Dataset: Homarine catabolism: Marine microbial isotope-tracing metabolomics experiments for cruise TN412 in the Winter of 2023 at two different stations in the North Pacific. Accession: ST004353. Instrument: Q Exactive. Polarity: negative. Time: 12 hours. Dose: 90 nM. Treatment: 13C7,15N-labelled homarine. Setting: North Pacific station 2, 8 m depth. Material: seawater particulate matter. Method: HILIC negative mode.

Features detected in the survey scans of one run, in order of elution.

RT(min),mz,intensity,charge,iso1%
9.04,212.017,5.7e4,-,-
9.04,96.984,5.0e4,-,-
9.05,154.947,1.7e5,-,-
9.05,151.039,4.5e4,-,-
9.07,172.023,6.8e4,-,-
9.07,246.930,4.5e4,-,-
9.08,102.055,1.3e5,-,-
9.08,133.015,4.7e4,-,-
9.10,180.958,7.1e4,-,-
9.14,61.017,2.5e5,-,-
9.14,140.965,5.4e4,-,-
9.14,230.105,4.8e4,-,-
9.16,165.894,9.5e4,-,-
9.16,163.896,9.4e4,-,-
9.16,148.112,4.7e4,-,-
9.18,151.062,7.7e4,-,-
9.18,160.062,6.5e4,-,-
9.18,142.040,6.2e4,-,-
9.19,130.040,4.3e5,1,10
9.19,121.051,4.2e5,-,-
9.19,134.035,4.2e5,-,-
9.19,148.051,4.0e5,-,-
9.19,118.040,3.9e5,-,-
9.19,107.043,3.6e5,-,-
9.19,66.008,3.4e5,-,-
9.19,123.055,3.1e5,-,-
9.19,150.066,3.0e5,-,-
9.19,107.024,2.8e5,-,-
9.19,90.009,2.5e5,-,-
9.19,147.067,2.3e5,-,-
9.19,175.062,2.3e5,-,-
9.19,186.078,2.3e5,-,-
9.19,138.066,2.3e5,-,-
9.19,95.024,2.2e5,-,-
9.19,93.008,2.0e5,-,-
9.19,177.078,1.8e5,-,-
9.19,189.078,1.5e5,-,-
9.19,89.013,1.4e5,-,-
9.19,161.046,1.4e5,-,-
9.19,149.046,1.3e5,-,-
9.19,119.060,1.1e5,-,-
9.19,160.051,1.1e5,-,-
9.19,187.062,1.1e5,-,-
9.19,133.040,1.0e5,-,-
9.19,216.089,9.4e4,-,-
9.19,210.078,8.4e4,-,-
9.19,164.046,8.3e4,-,-
9.19,201.078,6.3e4,-,-
9.19,116.071,6.1e4,-,-
9.19,174.067,6.1e4,-,-
9.19,117.045,6.1e4,-,-
9.19,140.046,5.8e4,-,-
9.19,122.071,5.4e4,-,-
9.19,191.057,5.0e4,-,-
9.19,283.638,4.7e4,-,-
9.19,151.050,4.3e4,-,-
9.19,193.073,4.2e4,-,-
9.21,94.029,9.1e4,-,-
9.22,214.080,1.5e5,-,-
9.24,333.019,1.2e5,-,-
9.24,113.035,4.5e4,-,-
9.25,61.017,3.5e5,-,-
9.25,253.093,2.6e5,-,-
9.25,301.683,9.3e4,-,-
9.25,118.910,8.4e4,-,-
9.25,61.036,7.2e4,-,-
9.27,288.729,4.6e4,-,-
9.27,184.007,4.6e4,-,-
9.29,335.017,1.2e5,-,-
9.29,356.876,7.1e4,-,-
9.29,115.039,5.6e4,-,-
9.30,96.976,1.6e5,-,-
9.30,143.920,4.4e4,-,-
9.30,171.138,4.2e4,-,-
9.32,130.040,4.0e5,-,-
9.32,61.017,2.2e5,-,-
9.32,115.075,2.0e5,-,-
9.32,101.060,1.6e5,-,-
9.32,286.731,1.5e5,-,-
9.32,114.019,1.2e5,-,-
9.32,290.007,7.7e4,-,-
9.32,162.078,5.8e4,-,-
9.32,298.686,5.4e4,-,-
9.33,390.637,8.8e4,-,-
9.33,245.808,5.2e4,-,-
9.35,151.025,1.5e5,-,-
9.35,99.019,1.4e5,-,-
9.35,292.005,7.0e4,-,-
9.36,118.040,4.0e5,-,-
9.36,122.035,3.6e5,-,-
9.36,171.067,3.6e5,-,-
9.36,157.051,3.4e5,-,-
9.36,111.055,3.2e5,-,-
9.36,110.035,3.2e5,-,-
9.36,124.051,3.2e5,-,-
9.36,159.067,3.1e5,-,-
9.36,66.009,3.1e5,-,-
9.36,147.067,2.9e5,-,-
9.36,95.024,2.8e5,-,-
9.36,65.997,2.6e5,-,-
9.36,108.019,2.6e5,-,-
9.36,97.040,2.1e5,-,-
9.36,61.115,2.0e5,-,-
9.36,144.056,2.0e5,-,-
9.36,96.056,1.9e5,-,-
9.36,173.082,1.8e5,-,-
9.36,67.029,1.7e5,-,-
9.36,116.024,1.4e5,-,-
9.36,161.083,1.2e5,-,-
9.36,111.019,1.2e5,-,-
9.36,165.077,1.2e5,-,-
9.36,135.030,1.0e5,-,-
9.36,201.078,9.2e4,-,-
9.36,160.051,8.6e4,-,-
9.36,113.035,8.3e4,-,-
9.36,96.911,8.3e4,-,-
9.36,84.044,7.6e4,-,-
9.36,164.082,7.6e4,-,-
9.36,173.046,7.5e4,-,-
9.36,142.040,6.8e4,-,-
9.36,150.030,6.3e4,-,-
9.36,210.078,6.1e4,-,-
9.36,191.093,6.1e4,-,-
9.36,203.093,5.5e4,-,-
9.36,185.083,5.4e4,-,-
9.38,133.059,8.3e4,-,-
9.38,61.004,7.0e4,-,-
9.38,78.931,7.0e4,-,-
9.38,152.995,6.2e4,-,-
9.39,254.882,3.4e5,-,-
9.39,95.979,2.0e5,-,-
9.39,218.896,1.3e5,-,-
9.39,76.987,1.1e5,-,-
9.39,135.067,9.2e4,-,-
9.39,84.008,8.5e4,-,-
9.39,94.004,5.3e4,-,-
9.41,300.685,1.0e5,-,-
9.41,225.089,7.5e4,-,-
9.41,200.094,6.2e4,-,-
9.42,302.683,3.2e5,-,-
9.42,69.008,1.5e5,-,-
9.42,181.842,8.0e4,-,-
9.42,179.844,7.3e4,-,-
9.42,490.548,5.4e4,-,-
9.42,216.089,5.2e4,-,-
9.42,124.012,5.2e4,-,-
9.44,61.115,1.8e5,-,-
9.47,158.844,1.8e5,-,-
9.47,162.840,1.6e5,-,-
9.47,61.998,1.5e5,-,-
9.47,265.737,1.5e5,-,-
9.47,263.924,1.3e5,-,-
9.47,80.929,8.6e4,-,-
9.47,80.877,8.5e4,-,-
9.47,78.954,6.8e4,-,-
9.49,160.842,3.3e5,-,-
9.49,252.884,3.2e5,-,-
9.49,330.862,4.2e4,-,-
9.50,266.735,4.5e5,-,-
9.50,260.741,3.3e5,-,-
9.50,177.869,1.1e5,-,-
9.50,338.822,5.8e4,-,-
9.52,214.080,2.0e5,-,-
9.52,267.920,1.3e5,-,-
9.52,388.639,1.1e5,-,-
9.52,386.641,9.7e4,-,-
9.52,296.687,8.9e4,-,-
9.52,298.685,6.9e4,-,-
9.52,268.732,5.0e4,-,-
9.53,306.678,2.7e5,-,-
9.53,265.922,2.0e5,-,-
9.53,284.733,1.3e5,-,-
9.53,118.910,8.2e4,-,-
9.53,305.680,7.2e4,-,-
9.53,375.605,6.3e4,-,-
9.53,184.007,5.1e4,-,-
9.55,308.676,1.2e5,-,-
9.55,490.548,4.8e4,-,-
9.56,303.681,1.0e5,-,-
9.56,222.817,4.3e4,-,-
9.58,141.001,1.1e5,-,-
9.58,294.689,8.3e4,-,-
9.58,78.881,8.1e4,-,-
9.58,390.637,6.9e4,-,-
9.59,61.016,4.3e5,-,-
9.59,211.912,7.4e4,-,-
9.59,212.017,4.8e4,-,-
9.59,212.236,4.6e4,-,-
9.61,304.680,3.7e5,-,-
9.61,389.669,9.8e4,-,-
9.61,228.089,5.3e4,-,-
9.63,61.017,3.0e5,-,-
9.63,65.997,2.7e5,-,-
9.63,61.027,7.9e4,-,-
9.63,96.008,5.6e4,-,-
9.63,77.968,4.7e4,-,-
9.66,412.148,4.4e4,-,-
9.67,61.001,3.9e5,-,-
9.67,120.908,6.3e4,-,-
9.67,256.236,5.0e4,-,-
9.70,163.896,1.1e5,-,-
9.70,226.873,4.6e4,-,-
9.72,165.894,1.1e5,-,-
9.72,96.911,4.6e4,-,-
9.73,114.055,1.1e5,-,-
9.73,61.036,9.5e4,-,-
9.75,87.044,3.0e5,-,-
9.75,76.990,5.4e4,-,-
9.75,166.957,4.8e4,-,-
9.75,115.050,4.2e4,-,-
9.76,91.021,2.6e5,-,-
9.78,186.078,4.4e5,-,-
9.78,172.062,4.3e5,-,-
9.78,189.078,4.1e5,-,-
9.78,61.001,3.7e5,-,-
9.78,173.083,3.7e5,-,-
9.78,162.067,3.6e5,-,-
9.78,144.056,3.5e5,-,-
9.78,146.071,3.4e5,-,-
9.78,124.051,3.4e5,-,-
9.78,198.078,3.1e5,-,-
9.78,177.078,3.1e5,-,-
9.78,95.024,3.0e5,-,-
9.78,93.008,3.0e5,-,-
9.78,160.051,2.9e5,-,-
9.78,121.040,2.9e5,-,-
9.78,200.094,2.8e5,-,-
9.78,119.024,2.8e5,-,-
9.78,108.019,2.8e5,-,-
9.78,135.067,2.6e5,-,-
9.78,149.046,2.5e5,-,-
9.78,187.062,2.4e5,-,-
9.78,108.056,2.3e5,-,-
9.78,146.035,2.2e5,-,-
9.78,161.046,2.2e5,-,-
9.78,202.073,2.2e5,-,-
9.78,225.089,2.2e5,-,-
9.78,116.024,2.1e5,-,-
9.78,133.040,2.1e5,-,-
9.78,97.040,2.1e5,-,-
9.78,125.035,2.1e5,-,-
9.78,184.062,2.1e5,-,-
9.78,174.067,2.0e5,-,-
9.78,135.055,2.0e5,-,-
9.78,134.071,2.0e5,-,-
9.78,156.056,1.9e5,-,-
9.78,185.083,1.9e5,-,-
9.78,89.013,1.8e5,-,-
9.78,201.078,1.8e5,-,-
9.78,173.046,1.8e5,-,-
9.78,160.062,1.8e5,-,-
9.78,158.071,1.7e5,-,-
9.78,216.089,1.7e5,-,-
9.78,158.046,1.7e5,-,-
9.78,190.073,1.7e5,-,-
9.78,210.078,1.7e5,-,-
9.78,164.046,1.6e5,-,-
9.78,117.020,1.6e5,-,-
9.78,174.078,1.5e5,-,-
9.78,179.057,1.5e5,-,-
9.78,166.062,1.5e5,-,-
9.78,161.082,1.5e5,-,-
9.78,183.067,1.4e5,-,-
9.78,191.093,1.4e5,-,-
9.78,137.035,1.4e5,-,-
9.78,122.966,1.3e5,-,-
9.78,203.093,1.3e5,-,-
9.78,178.062,1.3e5,-,-
9.78,165.077,1.3e5,-,-
9.78,152.046,1.2e5,-,-
9.78,150.030,1.1e5,-,-
9.78,162.078,1.1e5,-,-
9.78,169.051,1.1e5,-,-
9.78,147.030,1.1e5,-,-
9.78,164.082,1.1e5,-,-
9.78,188.057,1.1e5,-,-
9.78,188.093,1.1e5,-,-
9.78,142.040,1.1e5,-,-
9.78,193.073,1.1e5,-,-
9.78,135.030,1.1e5,-,-
9.78,196.062,1.0e5,-,-
9.78,204.088,1.0e5,-,-
9.78,230.105,1.0e5,-,-
9.78,143.035,9.9e4,-,-
9.78,94.029,9.8e4,-,-
9.78,137.046,9.7e4,-,-
9.78,211.073,9.7e4,-,-
9.78,191.057,9.6e4,-,-
9.78,200.057,9.4e4,-,-
9.78,155.035,9.0e4,-,-
9.78,115.029,9.0e4,-,-
9.78,94.004,8.8e4,-,-
9.78,123.019,8.7e4,-,-
9.78,113.035,8.6e4,-,-
9.78,176.082,8.6e4,-,-
9.78,237.089,8.5e4,-,-
9.78,139.050,8.3e4,-,-
9.78,243.100,7.8e4,-,-
9.78,176.057,7.8e4,-,-
9.78,119.048,7.3e4,-,-
9.78,151.051,7.2e4,-,-
9.78,227.105,7.2e4,-,-
9.78,205.073,7.1e4,-,-
9.78,127.050,6.9e4,-,-
9.78,119.035,6.6e4,-,-
9.78,79.029,6.6e4,-,-
9.78,154.061,5.7e4,-,-
9.78,76.003,5.6e4,-,-
9.78,222.764,4.8e4,-,-
9.78,96.044,4.7e4,-,-
9.80,162.959,1.6e5,-,-
9.80,74.024,1.6e5,-,-
9.80,188.939,1.4e5,-,-
9.80,222.915,4.9e4,-,-
9.80,312.012,4.2e4,-,-
9.81,100.039,7.0e4,-,-
9.81,282.084,6.3e4,-,-
9.81,294.904,5.8e4,-,-
9.81,125.071,5.5e4,-,-
9.81,246.930,5.4e4,-,-
9.81,206.046,4.7e4,-,-
9.81,95.975,4.2e4,-,-
9.83,84.044,5.6e4,-,-
9.84,172.957,1.1e5,-,-
9.86,228.932,1.2e5,-,-
9.87,116.927,1.8e5,-,-
9.87,180.957,8.6e4,-,-
9.87,115.039,4.8e4,-,-
9.89,76.969,4.4e5,-,-
9.91,61.017,4.0e5,-,-
9.91,140.965,6.9e4,-,-
9.91,212.236,4.6e4,-,-
9.92,82.029,4.6e5,-,-
9.92,110.035,3.3e5,-,-
9.92,138.066,2.4e5,-,-
9.92,116.927,1.9e5,-,-
9.92,260.731,9.5e4,-,-
9.92,138.019,7.7e4,-,-
9.92,96.008,7.6e4,-,-
9.92,140.046,7.4e4,-,-
9.92,98.035,6.8e4,-,-
9.92,94.913,6.3e4,-,-
9.92,207.088,4.7e4,-,-
9.94,96.969,6.9e4,-,-
9.95,154.947,6.2e4,-,-
9.95,258.733,5.2e4,-,-
9.97,61.001,3.4e5,-,-
9.97,74.993,3.0e5,-,-
9.97,135.067,2.5e5,-,-
9.97,200.094,2.2e5,-,-
9.97,179.057,1.9e5,-,-
9.97,84.019,1.6e5,-,-
9.97,184.062,1.5e5,-,-
9.97,191.093,1.4e5,-,-
9.97,104.024,1.3e5,-,-
9.97,94.040,1.0e5,-,-
9.97,178.061,9.9e4,-,-
9.97,239.105,8.6e4,-,-
9.97,117.045,7.8e4,-,-
9.97,193.073,7.8e4,-,-
9.97,211.073,6.7e4,-,-
9.97,95.060,6.4e4,-,-
9.97,72.992,6.2e4,-,-
9.97,149.054,6.1e4,-,-
9.97,71.013,5.9e4,-,-
9.97,146.054,5.8e4,-,-
9.97,164.065,5.6e4,-,-
9.97,148.112,5.5e4,-,-
9.97,93.018,5.3e4,-,-
9.97,119.035,4.9e4,-,-
9.97,177.041,4.9e4,-,-
9.97,103.998,4.9e4,-,-
9.97,112.039,4.7e4,-,-
9.97,137.071,4.3e4,-,-
9.97,256.236,4.2e4,-,-
9.97,139.062,4.1e4,-,-
9.98,414.163,1.5e5,-,-
9.98,61.027,7.8e4,-,-
9.98,218.778,4.8e4,-,-
10.00,92.049,9.5e4,-,-
10.01,141.001,1.0e5,-,-
10.01,214.783,8.6e4,-,-
10.03,216.780,9.0e4,-,-
10.03,212.785,5.6e4,-,-
10.04,215.009,6.1e4,-,-
10.06,197.807,2.9e5,-,-
10.06,195.810,2.9e5,-,-
10.06,152.995,9.0e4,-,-
10.06,283.637,4.4e4,-,-
10.06,137.940,4.3e4,-,-
10.06,283.630,4.2e4,-,-
10.09,135.970,4.3e4,-,-
10.10,168.836,1.9e5,-,-
10.12,333.019,2.5e5,-,-
10.12,128.891,2.4e5,-,-
10.12,335.017,2.4e5,-,-
10.12,172.830,1.8e5,-,-
10.12,169.833,5.5e4,-,-
10.12,119.946,5.5e4,-,-
10.12,167.836,5.4e4,-,-
